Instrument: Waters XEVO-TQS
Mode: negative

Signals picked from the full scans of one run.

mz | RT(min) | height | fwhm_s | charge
396.150 | 6.22 | 4.3e6 | 20 | -
323.606 | 6.22 | 3.5e6 | 12 | -
316.819 | 6.22 | 3.4e6 | 27 | -
135.603 | 6.22 | 3.4e6 | 53 | -
396.470 | 6.22 | 3.2e6 | 18 | -
324.054 | 6.22 | 2.9e6 | 10 | -
323.926 | 6.22 | 2.8e6 | 8 | -
323.862 | 6.22 | 2.4e6 | 16 | -
323.670 | 6.22 | 2.2e6 | 8 | -
316.435 | 6.22 | 1.7e6 | 51 | -
212.511 | 6.22 | 1.3e6 | 20 | -
314.386 | 6.25 | 9.9e6 | 8 | -
313.745 | 6.25 | 9.9e6 | 12 | -
323.478 | 6.25 | 7.9e6 | 18 | -
182.990 | 6.25 | 6.9e6 | 12 | -
183.246 | 6.25 | 6.1e6 | 14 | -
378.926 | 6.25 | 4.1e6 | 10 | -
314.578 | 6.25 | 3.1e6 | 8 | -
350.946 | 6.25 | 2.5e6 | 10 | -
213.023 | 6.25 | 2.3e6 | 45 | -
379.567 | 6.25 | 2.2e6 | 8 | -
316.947 | 6.25 | 1.8e6 | 18 | -
314.258 | 6.29 | 9.2e6 | 12 | -
646.351 | 6.29 | 9.1e6 | 8 | -
314.130 | 6.29 | 8.9e6 | 10 | -
314.450 | 6.29 | 8.9e6 | 8 | -
314.002 | 6.29 | 8.8e6 | 10 | -
646.095 | 6.29 | 8.7e6 | 10 | -
313.874 | 6.29 | 8.6e6 | 12 | -
646.031 | 6.29 | 8.6e6 | 10 | -
183.182 | 6.29 | 6.2e6 | 14 | -
183.054 | 6.29 | 6.2e6 | 12 | -
646.543 | 6.29 | 4.7e6 | 8 | -
379.118 | 6.29 | 4.6e6 | 14 | -
647.119 | 6.29 | 4.5e6 | 8 | -
378.862 | 6.29 | 4.5e6 | 12 | -
646.991 | 6.29 | 4.4e6 | 12 | -
646.735 | 6.29 | 4.2e6 | 12 | -
378.990 | 6.29 | 3.9e6 | 12 | -
379.375 | 6.29 | 3.7e6 | 12 | -
